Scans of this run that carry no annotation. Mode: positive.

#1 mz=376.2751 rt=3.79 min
         质荷比         相对强度
     339.222          100
     112.033           52
     357.232           51
     190.970           41
     149.018           35
     131.006           28
     376.274           23
      95.089           22
      99.027           22
     109.106           21

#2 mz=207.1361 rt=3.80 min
         质荷比         相对强度
      84.966          100
      84.949           22
      98.983           22
     131.008           21
     128.069           18
     100.999           17
      82.986           13
     109.101           13
      86.980           12
     196.174           12

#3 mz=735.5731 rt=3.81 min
         质荷比         相对强度
     184.077          100
     379.285           31
      86.103           28
     125.005           14
     380.293            7
     377.274            4
      97.108            4
     186.082            3
      81.075            3
     104.112            3

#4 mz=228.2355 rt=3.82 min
         质荷比         相对强度
     228.234          100
     118.970           27
     149.015           16
     104.956           16
     108.985           14
     131.008           14
     106.971           14
     121.040           13
     155.975           12
      98.992           11

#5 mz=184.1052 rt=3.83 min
         质荷比         相对强度
     116.977          100
     119.090           16
     117.985           15
      79.065           15
      80.066           14
      81.078           13
     117.072           13
      93.964           12
     115.013           12
     103.061           11

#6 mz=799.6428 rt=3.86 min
         质荷比         相对强度
     799.643          100
     184.077           42
      86.103           10
     125.006            7
      84.025            3
      81.039            2
      91.060            2
     185.082            2
     781.633            2
      81.078            2

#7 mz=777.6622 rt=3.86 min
         质荷比         相对强度
     184.077          100
     109.108           19
      81.076           17
      86.103           17
      95.092           16
     125.006           14
     121.106           12
     107.090           12
     105.075           10
      93.077           10

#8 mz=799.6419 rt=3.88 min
         质荷比         相对强度
     799.642          100
     184.077           49
      86.104           13
     125.004            9
      84.026            3
     781.635            2
     185.082            2
     337.203            2
     182.091            2
     344.237            2

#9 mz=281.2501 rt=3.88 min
         质荷比         相对强度
      81.077          100
     190.965           76
      91.061           35
      83.094           35
     105.078           28
     210.926           25
     109.108           23
      79.064           23
     174.990           23
     136.939           22

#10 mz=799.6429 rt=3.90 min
         质荷比         相对强度
     799.642          100
     184.076           74
      86.103           13
     125.007            8
     185.079            5
      93.078            3
      84.024            3
      83.092            3
     167.108            3
      83.057            2

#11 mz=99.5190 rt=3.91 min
         质荷比         相对强度
      76.522          100
      97.015           86
      85.526           33
      88.012           30
      95.513           25
      97.521           17
      85.506           14
      92.954           10

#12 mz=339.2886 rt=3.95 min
         质荷比         相对强度
     339.290          100
     213.050           20
     116.989           19
     149.014           19
     136.938           18
     273.144           15
     318.709           14
     196.956           14
     140.990           13
     125.013           13

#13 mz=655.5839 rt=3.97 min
         质荷比         相对强度
     339.289          100
     340.288           17
     184.080           12
      81.077           10
      86.102            9
      79.063            6
     343.195            6
     341.307            6
      95.092            6
     468.376            5

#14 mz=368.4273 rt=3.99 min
         质荷比         相对强度
     368.425          100
     190.970           13
     119.137            8
     154.944            7
     131.082            6
     104.907            6
     118.937            6
     130.000            6
     323.196            6
     247.922            6

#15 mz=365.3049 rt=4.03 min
         质荷比         相对强度
     337.209          100
     128.999           92
     155.021           85
      95.096           81
      81.081           79
      80.984           74
     115.068           70
     189.049           68
     193.952           68
     331.218           66

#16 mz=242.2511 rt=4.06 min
         质荷比         相对强度
     242.251          100
      84.089           32
      83.093           12
     224.236           10
     111.990            9
     116.012            9
     177.140            9
     191.145            9
      75.033            7
      91.032            7

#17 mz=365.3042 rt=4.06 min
         质荷比         相对强度
     365.304          100
     337.211           17
     146.994           14
      98.983           10
     128.995           10
      97.975           10
     362.077            9
     200.139            8
      95.059            8
     238.133            8

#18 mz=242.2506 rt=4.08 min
         质荷比         相对强度
     242.252          100
      81.077           24
      84.089           24
      83.092           19
      96.086           14
     132.997           13
     138.990           12
      98.108           10
     185.143           10
     222.130           10

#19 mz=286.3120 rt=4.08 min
         质荷比         相对强度
     284.297          100
     286.314           37
     228.898           22
     154.949           19
      84.971           18
     199.041           15
      96.087           15
     133.985           14
      95.093           12
     190.966           12

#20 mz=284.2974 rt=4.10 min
         质荷比         相对强度
     284.299          100
      88.083           14
     102.101            9
     102.088            6
      89.083            6
     115.031            5
      84.082            5
     124.011            5
     235.892            5
      84.965            4

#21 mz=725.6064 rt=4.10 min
         质荷比         相对强度
     725.606          100
     184.078           45
     125.004           15
      86.103            8
     223.066            3
     104.113            3
      93.080            2
     465.357            2
      98.101            2
      98.988            2

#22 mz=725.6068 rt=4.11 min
         质荷比         相对强度
     725.607          100
     184.076           13
     125.004            4
      86.102            4
     365.301            2
     185.080            2
     186.082            2
      95.093            1
      79.063            1
     172.957            1

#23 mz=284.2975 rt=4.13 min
         质荷比         相对强度
     284.297          100
      88.084           11
     102.096            8
     116.111            5
      81.074            3
     216.080            3
      92.956            3
     109.111            3
      86.065            3
     144.141            3

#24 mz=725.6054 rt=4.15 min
         质荷比         相对强度
     725.605          100
     184.078           10
      86.102            3
      95.092            2
     125.004            1
     185.077            1
     104.111            1
     167.108            1
      81.079            1
     172.955            1

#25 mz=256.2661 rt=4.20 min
         质荷比         相对强度
     256.266          100
     234.938           18
      84.089           14
     167.161           13
      96.100           10
     112.115           10
     198.188           10
      84.072           10
     135.123            9
     145.104            9

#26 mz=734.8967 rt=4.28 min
         质荷比         相对强度
     184.077          100
      86.104           24
     125.004           19
     264.271           15
     185.079            7
     126.059            7
     734.906            6
     279.037            6
     450.799            5
     265.279            5

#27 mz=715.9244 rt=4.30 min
         质荷比         相对强度
     184.077          100
     264.271           46
     126.060           33
     144.069           30
     138.061           21
      84.051           18
     125.004           16
      86.103           12
     186.082           11
     204.089            9

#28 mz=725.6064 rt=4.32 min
         质荷比         相对强度
     725.605          100
     184.078           64
     125.004           18
      86.103           15
     185.085            8
     361.276            6
     327.119            6
      84.054            5
      81.079            5
     150.069            4

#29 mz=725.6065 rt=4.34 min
         质荷比         相对强度
     725.606          100
     184.077           69
     125.005           19
      86.102           15
     264.273            9
      98.067            6
     138.057            6
      91.062            5
      81.079            5
      97.071            5

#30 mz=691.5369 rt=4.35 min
         质荷比         相对强度
     184.077          100
      86.103           37
     125.005           28
     185.080            6
     104.113            4

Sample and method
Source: Mus musculus
Instrument: impact
Study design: Mouse ears were infected intradermally with Leishmania major or left uninfected, and tissue from the lesion center and the surrounding edge was collected 8 weeks later. The study asks how infection changes host tissue metabolite profiles, mainly glycerophosphocholines.
Treatment: Leishmania major infection
Extract: organic (dichloromethane:methanol 3:1)
Time: 8 weeks post-infection
Material: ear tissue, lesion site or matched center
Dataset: Leishmania major ear infection Apr 2017
Keywords: cutaneous leishmaniasis, ear
Repository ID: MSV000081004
